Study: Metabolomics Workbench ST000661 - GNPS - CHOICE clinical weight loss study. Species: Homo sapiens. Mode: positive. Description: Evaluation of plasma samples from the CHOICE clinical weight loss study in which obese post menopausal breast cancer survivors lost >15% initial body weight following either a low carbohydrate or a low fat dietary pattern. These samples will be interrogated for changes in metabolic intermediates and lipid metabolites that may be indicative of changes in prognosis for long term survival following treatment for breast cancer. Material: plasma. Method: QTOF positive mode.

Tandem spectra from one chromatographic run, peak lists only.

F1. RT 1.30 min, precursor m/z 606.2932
104.1088 : 0.04
184.0730 : 0.09
217.0105 : 0.03
269.9950 : 0.02
367.1949 : 0.08
547.2208 : 0.13
548.3334 : 0.25
606.2960 : 1.00

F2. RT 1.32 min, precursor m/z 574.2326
83.0534 : 0.02
117.0127 : 0.01
135.0203 : 0.03
147.0186 : 0.01
176.0100 : 0.12
204.0415 : 0.11
211.0500 : 0.01
222.0516 : 0.01
228.0412 : 0.01
274.0834 : 0.03
290.0901 : 0.01
304.0898 : 0.02
322.0227 : 0.01
322.0527 : 0.01
322.0983 : 0.01
323.1800 : 0.01
338.0497 : 0.01
353.1872 : 0.01
368.0656 : 0.22
572.4035 : 0.02
574.2322 : 1.00

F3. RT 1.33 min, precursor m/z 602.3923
104.1068 : 0.03
184.0726 : 0.10
526.3337 : 0.07
544.3407 : 1.00
602.3970 : 0.07

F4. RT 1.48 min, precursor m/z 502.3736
71.0906 : 0.01
85.1057 : 0.01
89.0621 : 0.03
121.0644 : 0.04
131.0077 : 0.01
133.0880 : 0.05
133.1052 : 0.01
147.0822 : 0.02
149.1016 : 0.02
165.0899 : 0.03
209.1160 : 0.01
216.0640 : 0.01
232.9809 : 0.06
247.2053 : 0.04
253.1450 : 0.03
271.1511 : 0.01
291.2302 : 0.09
313.2741 : 0.10
319.2758 : 0.02
335.2593 : 0.03
359.2086 : 0.12
361.2763 : 0.12
443.2761 : 0.10
461.1916 : 0.24
484.2834 : 0.08
485.2982 : 0.01
485.3492 : 0.39
502.3695 : 1.00

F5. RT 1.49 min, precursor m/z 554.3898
184.0733 : 0.36
478.3310 : 0.03
496.3390 : 1.00
519.4048 : 0.03
537.4175 : 0.02

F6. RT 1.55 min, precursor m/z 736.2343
116.9705 : 0.13
195.0357 : 1.00
195.0578 : 0.05
518.3228 : 0.02
676.3086 : 0.05
736.2375 : 0.43

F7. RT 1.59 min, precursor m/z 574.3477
125.0007 : 0.02
184.0740 : 0.46
262.0507 : 0.02
471.1818 : 0.01
500.2485 : 0.02
557.2252 : 0.02
572.5359 : 0.02
574.3499 : 1.00

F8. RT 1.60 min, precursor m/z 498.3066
86.0988 : 0.06
104.1080 : 0.30
105.1115 : 0.09
106.1157 : 0.03
125.0017 : 0.14
127.0056 : 0.02
166.0641 : 0.06
184.0737 : 1.00
185.0773 : 0.39
186.0777 : 0.31
258.1101 : 0.03
313.2727 : 0.06
314.2773 : 0.03
315.2812 : 0.05
478.3262 : 0.04
480.3342 : 0.44
496.7733 : 0.05

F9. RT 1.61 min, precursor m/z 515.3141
86.0995 : 0.01
104.1082 : 0.13
136.9338 : 0.01
162.9472 : 0.03
181.0253 : 0.01
184.0767 : 0.02
222.0208 : 0.01
236.9877 : 0.01
240.0970 : 0.01
286.9350 : 0.01
295.1926 : 0.01
313.2715 : 0.05
316.9518 : 0.01
359.1781 : 0.01
376.0219 : 0.01
419.1875 : 0.02
419.2512 : 0.01
431.1862 : 0.04
449.2017 : 0.01
475.2223 : 0.01
478.2607 : 0.03
478.2903 : 0.01
478.3310 : 0.14
478.3641 : 0.01
485.7780 : 0.05
513.6675 : 0.01
513.6918 : 0.03
515.3143 : 1.00

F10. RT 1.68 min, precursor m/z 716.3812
184.0738 : 0.16
504.3464 : 0.06
522.3560 : 1.00
716.3859 : 0.22

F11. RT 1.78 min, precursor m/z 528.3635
60.0676 : 0.01
86.0961 : 0.01
104.1095 : 0.05
124.9968 : 0.03
131.0052 : 0.01
131.0133 : 0.01
161.0171 : 0.06
184.0752 : 0.09
339.2855 : 0.04
345.3072 : 0.01
387.2903 : 0.05
425.2627 : 0.03
469.2953 : 0.40
487.2957 : 0.02
510.2907 : 0.02
528.3639 : 1.00

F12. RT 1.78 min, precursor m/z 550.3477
59.0629 : 0.08
59.0765 : 0.01
86.0961 : 0.03
146.9848 : 0.01
183.0452 : 0.02
184.0732 : 0.62
185.0830 : 0.01
229.0030 : 0.08
361.1027 : 0.02
435.1490 : 0.03
435.1703 : 0.08
485.2617 : 0.07
485.2853 : 0.02
491.2349 : 0.09
520.2313 : 0.01
550.3514 : 1.00

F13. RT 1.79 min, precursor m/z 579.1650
75.0023 : 0.01
117.0105 : 0.15
159.0833 : 0.01
223.0515 : 0.02
279.1150 : 0.06
335.1735 : 0.07
433.1567 : 0.04
451.7449 : 0.03
523.0909 : 0.05
549.1566 : 0.45
577.3237 : 0.02
579.1661 : 1.00

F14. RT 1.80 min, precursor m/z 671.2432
116.9678 : 0.10
134.9789 : 0.04
195.0366 : 1.00
611.2405 : 0.03
671.2503 : 0.50

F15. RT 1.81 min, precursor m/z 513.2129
187.0136 : 0.05
232.9854 : 0.07
233.0077 : 0.02
250.9875 : 0.14
319.1996 : 0.03
393.1799 : 0.03
457.1515 : 1.00
513.2195 : 0.60

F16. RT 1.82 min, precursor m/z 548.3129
86.0992 : 0.01
125.0067 : 0.02
162.9562 : 0.03
184.0725 : 0.47
407.3152 : 0.02
428.0186 : 0.04
488.3178 : 0.01
489.2356 : 0.23
492.2841 : 0.04
507.2666 : 0.02
507.3407 : 0.09
530.3571 : 0.01
546.6650 : 0.01
548.3143 : 1.00

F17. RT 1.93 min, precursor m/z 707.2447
217.0137 : 0.05
217.0239 : 0.02
324.9074 : 0.03
427.0136 : 0.29
427.0416 : 0.03
445.0297 : 0.05
457.1516 : 1.00
512.3624 : 0.02
513.2142 : 0.51
513.3669 : 0.03
707.2487 : 0.78

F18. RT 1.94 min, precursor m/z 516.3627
86.0974 : 0.01
104.1088 : 0.03
104.1173 : 0.02
125.0007 : 0.04
131.0090 : 0.02
161.0188 : 0.03
166.0643 : 0.02
184.0738 : 0.19
327.2910 : 0.07
333.3139 : 0.01
413.2622 : 0.05
457.2939 : 0.48
492.3412 : 0.03
514.7846 : 0.01
516.3650 : 1.00

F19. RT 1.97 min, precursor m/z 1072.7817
473.2659 : 0.06
532.3386 : 1.00
1072.7783 : 0.67

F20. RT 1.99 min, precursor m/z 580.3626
59.0662 : 0.05
104.1091 : 0.01
184.0741 : 0.36
213.0566 : 0.01
282.1427 : 0.01
356.2307 : 0.01
435.6697 : 0.02
461.2399 : 0.02
465.1834 : 0.03
522.3536 : 0.19
563.4296 : 0.01
578.0212 : 0.01
578.5436 : 0.02
580.3614 : 1.00

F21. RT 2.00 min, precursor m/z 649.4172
184.0764 : 0.44
185.0742 : 0.04
473.2675 : 0.10
473.2896 : 0.07
532.3256 : 0.21
532.3493 : 1.00
532.3721 : 0.07

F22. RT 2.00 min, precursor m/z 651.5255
59.0641 : 0.13
59.0790 : 0.05
163.1163 : 0.15
184.0712 : 0.28
185.0752 : 0.06
219.1729 : 0.09
351.0514 : 0.06
595.2593 : 0.39
595.2884 : 0.08
633.3583 : 0.10
651.5270 : 1.00

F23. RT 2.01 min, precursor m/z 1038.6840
510.3589 : 0.11
532.3325 : 0.03
532.3596 : 0.02
533.3555 : 0.01
978.5864 : 0.02
1019.7134 : 0.13
1038.6873 : 1.00

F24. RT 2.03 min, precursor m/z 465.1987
83.0517 : 0.05
113.0007 : 0.12
117.0111 : 0.09
129.0104 : 0.02
147.0213 : 0.12
159.0202 : 0.03
165.0317 : 0.07
192.9646 : 0.02
195.0410 : 0.25
213.0520 : 0.68
229.0043 : 0.04
259.0135 : 1.00
283.0518 : 0.02
409.1184 : 0.15
447.1722 : 0.05

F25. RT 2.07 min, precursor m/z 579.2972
59.0644 : 0.16
147.0242 : 0.01
195.0322 : 0.01
281.1445 : 0.02
355.2119 : 0.08
371.0667 : 0.01
385.2147 : 0.05
449.1845 : 0.02
465.1846 : 0.07
519.1387 : 0.01
561.3991 : 0.08
579.2944 : 1.00

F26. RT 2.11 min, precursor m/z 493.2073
215.1422 : 0.04
223.0522 : 0.08
243.1750 : 0.02
271.2053 : 0.07
279.1144 : 0.09
321.0294 : 0.17
335.1769 : 0.14
377.0917 : 0.33
433.1533 : 1.00

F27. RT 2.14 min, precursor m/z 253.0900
59.0642 : 0.45
114.9548 : 0.03
116.9684 : 0.73
134.9780 : 0.06
195.0360 : 1.00
253.0883 : 0.11

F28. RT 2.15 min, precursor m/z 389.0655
116.9686 : 0.31
134.9789 : 0.04
152.9887 : 0.02
195.0362 : 1.00
371.0552 : 0.15
389.0673 : 0.04

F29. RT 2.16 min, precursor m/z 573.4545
116.9694 : 0.18
195.0358 : 1.00
277.2146 : 0.07
295.1982 : 0.09
297.2247 : 0.04
379.3108 : 0.05
385.3527 : 0.04
387.3218 : 0.05
401.3298 : 0.05
425.3058 : 0.05
441.3452 : 0.04
453.1797 : 0.76
453.2254 : 0.05
463.3740 : 0.04
469.2132 : 0.04
471.1938 : 0.06
471.3637 : 0.04
491.4149 : 0.04
513.2249 : 0.10
513.2491 : 0.17
513.3181 : 0.15
513.3436 : 0.09
519.4096 : 0.07
537.4252 : 0.20
537.4426 : 0.05
538.4163 : 0.06
555.4435 : 0.81
571.6251 : 0.07

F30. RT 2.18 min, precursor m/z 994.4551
104.1117 : 0.08
321.0291 : 0.14
433.1490 : 1.00
489.2091 : 0.90
489.2245 : 0.35
489.2581 : 0.06
506.2393 : 0.12
506.2477 : 0.63
532.3389 : 0.12
546.3549 : 0.49
617.4662 : 0.46
668.1642 : 0.20
678.1501 : 0.14
737.1772 : 0.21
738.1495 : 0.12
738.1772 : 0.07
738.2347 : 0.21
738.2826 : 0.28
843.2946 : 0.08
921.3597 : 0.40
934.3726 : 0.24
994.4685 : 0.28

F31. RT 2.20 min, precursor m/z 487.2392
146.8724 : 0.07
148.8896 : 0.04
217.0995 : 0.08
230.9650 : 0.03
232.9821 : 0.25
233.0039 : 0.02
235.1077 : 0.09
281.0718 : 0.11
293.1710 : 0.02
324.9110 : 0.22
366.9557 : 0.04
427.0124 : 1.00
443.3188 : 0.06
445.0276 : 0.10
487.2389 : 0.30

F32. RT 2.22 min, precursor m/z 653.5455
59.0649 : 0.13
184.0730 : 0.12
185.0788 : 0.07
186.0796 : 0.06
295.1947 : 0.40
296.1987 : 0.27
313.2075 : 0.03
314.2099 : 0.05
323.2244 : 0.04
355.2158 : 0.08
459.2375 : 0.06
459.3555 : 0.10
470.3359 : 0.04
513.3297 : 0.03
551.4369 : 0.09
552.4398 : 0.84
593.2104 : 0.07
593.4095 : 1.00
594.3231 : 0.06
609.4032 : 0.08
611.4152 : 0.11
612.2938 : 0.06
612.3873 : 0.06
612.4639 : 0.04
612.5020 : 0.04
635.4235 : 0.34
635.4750 : 0.05
653.5446 : 0.77

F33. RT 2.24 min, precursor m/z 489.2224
116.9708 : 0.02
146.8696 : 0.03
147.0238 : 0.02
148.8876 : 0.06
212.0426 : 0.01
217.0207 : 0.02
217.0478 : 0.02
232.9821 : 0.39
250.9921 : 0.01
294.9984 : 0.12
377.0952 : 0.08
429.0282 : 0.01
433.1617 : 0.02
489.2242 : 1.00

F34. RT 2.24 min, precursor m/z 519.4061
355.2634 : 0.03
437.2919 : 0.04
460.2444 : 0.11
460.2823 : 0.04
483.3807 : 0.01
484.3814 : 0.03
501.3891 : 0.12
519.4003 : 1.00

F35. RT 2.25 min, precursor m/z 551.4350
184.0722 : 0.09
185.0747 : 0.03
189.1638 : 0.03
232.9879 : 0.05
233.9874 : 0.05
295.1932 : 1.00
313.2022 : 0.09
313.2261 : 0.10
421.3531 : 0.04
450.2941 : 0.04
489.2460 : 0.04
490.2309 : 0.09
491.1824 : 0.04
491.2243 : 0.22
491.2682 : 0.03
491.2995 : 0.03
510.2929 : 0.03
515.4281 : 0.08
533.2918 : 0.04
533.4612 : 0.14
551.4362 : 0.87

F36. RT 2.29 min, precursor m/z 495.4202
59.0762 : 0.03
125.0016 : 0.09
195.0360 : 0.05
217.0173 : 0.38
238.9987 : 1.00
301.0978 : 0.21
301.1370 : 0.08
301.2118 : 0.23
301.2606 : 0.06
321.3076 : 0.02
374.9941 : 0.09
417.3976 : 0.02
431.3952 : 0.08
435.2537 : 0.20
453.1939 : 0.10
454.1783 : 0.22
454.1911 : 0.04
454.2167 : 0.10
459.3877 : 0.56
459.4305 : 0.22
460.3782 : 0.10
477.3875 : 0.14
477.4034 : 0.12
478.4057 : 0.11

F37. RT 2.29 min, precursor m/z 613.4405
104.1073 : 0.02
185.1229 : 0.02
235.1660 : 0.02
263.2535 : 0.03
279.2307 : 0.06
280.2387 : 0.03
297.2394 : 0.02
316.2717 : 0.02
317.2068 : 0.02
335.2233 : 0.01
376.3705 : 0.02
392.3607 : 0.06
406.3676 : 0.03
406.3855 : 0.01
435.3511 : 0.02
436.3451 : 0.05
448.3780 : 0.01
482.3957 : 0.02
542.4666 : 0.04
555.3831 : 0.04
560.4764 : 0.31
577.4937 : 0.02
578.4871 : 0.43
595.3495 : 0.02
595.4564 : 0.03
595.5103 : 0.04
596.5001 : 0.27
613.4437 : 1.00

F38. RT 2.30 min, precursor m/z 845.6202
184.0730 : 0.10
195.0330 : 0.02
546.3472 : 0.08
546.3610 : 0.03
547.3755 : 0.04
548.3677 : 0.03
589.2694 : 0.03
650.4456 : 0.11
651.3489 : 0.04
651.4491 : 1.00
651.4941 : 0.05
785.4229 : 0.07
787.6097 : 0.06
845.6286 : 0.55

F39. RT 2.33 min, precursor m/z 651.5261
59.0624 : 0.03
104.1076 : 0.05
125.0016 : 0.03
184.0732 : 1.00
185.0757 : 0.18
506.2893 : 0.02
554.3373 : 0.06
562.3183 : 0.05
649.3584 : 0.04
651.5294 : 0.21

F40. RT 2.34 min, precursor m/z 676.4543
124.9986 : 0.01
184.0725 : 0.27
412.2192 : 0.01
524.3657 : 0.01
557.1660 : 0.01
616.1766 : 0.16
676.4588 : 1.00

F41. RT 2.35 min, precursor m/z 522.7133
104.1098 : 0.30
184.0746 : 1.00
504.3441 : 0.44
505.4202 : 0.66
506.3619 : 0.33

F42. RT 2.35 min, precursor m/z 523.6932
104.1084 : 0.05
125.0008 : 0.06
166.0659 : 0.04
184.0735 : 1.00
219.1782 : 0.04
441.4363 : 0.06
469.4121 : 0.05
487.3996 : 0.03
504.7243 : 0.06
505.4115 : 0.19
505.4293 : 0.24
505.4464 : 0.06
506.3575 : 0.30
506.4403 : 0.16

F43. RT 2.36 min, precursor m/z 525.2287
86.0983 : 0.04
104.1081 : 0.23
105.1114 : 0.04
125.0005 : 0.07
184.0735 : 1.00
185.0761 : 0.26
258.1093 : 0.02
342.3114 : 0.04
448.2921 : 0.03
506.3602 : 0.07
507.3657 : 0.47
523.7257 : 0.04

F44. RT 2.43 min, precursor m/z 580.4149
135.1182 : 0.02
147.1167 : 0.03
161.1326 : 0.03
175.1484 : 0.02
184.0733 : 0.06
215.1819 : 0.02
287.2758 : 0.02
369.3531 : 1.00
459.2208 : 0.17
477.2297 : 0.02
479.2125 : 0.02
510.7724 : 0.05
520.2706 : 0.25
522.3588 : 0.05
539.3422 : 0.04
562.3191 : 0.07
562.4927 : 0.05
580.4138 : 0.43

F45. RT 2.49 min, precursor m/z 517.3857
116.9683 : 0.01
195.0367 : 0.10
219.1333 : 0.04
235.0796 : 0.10
237.1467 : 0.19
239.1546 : 0.01
239.1718 : 0.02
280.1725 : 0.01
301.2187 : 0.04
303.2358 : 0.02
321.2383 : 0.12
459.2637 : 0.02
459.2851 : 0.05
517.3876 : 1.00

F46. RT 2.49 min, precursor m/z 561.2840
59.0639 : 0.15
195.0335 : 0.02
441.1581 : 0.10
457.3401 : 0.01
459.2295 : 0.04
501.2743 : 0.04
501.2904 : 0.04
520.2615 : 0.04
520.2808 : 0.04
520.2944 : 0.01
561.2871 : 1.00

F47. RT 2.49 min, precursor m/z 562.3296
59.0636 : 0.07
59.0734 : 0.02
60.0647 : 0.02
86.0991 : 0.04
104.1091 : 0.07
433.1639 : 0.02
503.2596 : 0.33
521.2868 : 0.10
545.2407 : 0.12
562.3215 : 1.00

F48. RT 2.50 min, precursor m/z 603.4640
320.2002 : 0.05
321.2110 : 1.00
339.2213 : 0.07
562.3827 : 0.03
585.4318 : 0.03
603.4675 : 0.70

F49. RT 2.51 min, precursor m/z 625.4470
104.1081 : 0.03
237.0844 : 0.04
431.2973 : 0.02
565.2381 : 0.01
607.4331 : 0.03
617.4716 : 0.12
617.5137 : 0.03
625.4476 : 1.00

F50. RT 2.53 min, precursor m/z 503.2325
147.0209 : 0.17
165.0280 : 0.12
175.0182 : 0.05
195.0343 : 0.03
195.0464 : 0.11
232.9792 : 0.08
241.0598 : 0.03
321.0254 : 0.59
377.0961 : 1.00
433.1594 : 0.45
503.2294 : 0.42

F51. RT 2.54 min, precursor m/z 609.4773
184.0726 : 0.11
195.0679 : 0.16
337.2122 : 0.10
397.2064 : 0.04
415.2109 : 1.00
421.2871 : 0.08
474.3724 : 0.08
549.2218 : 0.13
549.2847 : 0.13
574.4645 : 0.05
591.4525 : 0.14
591.4919 : 0.18
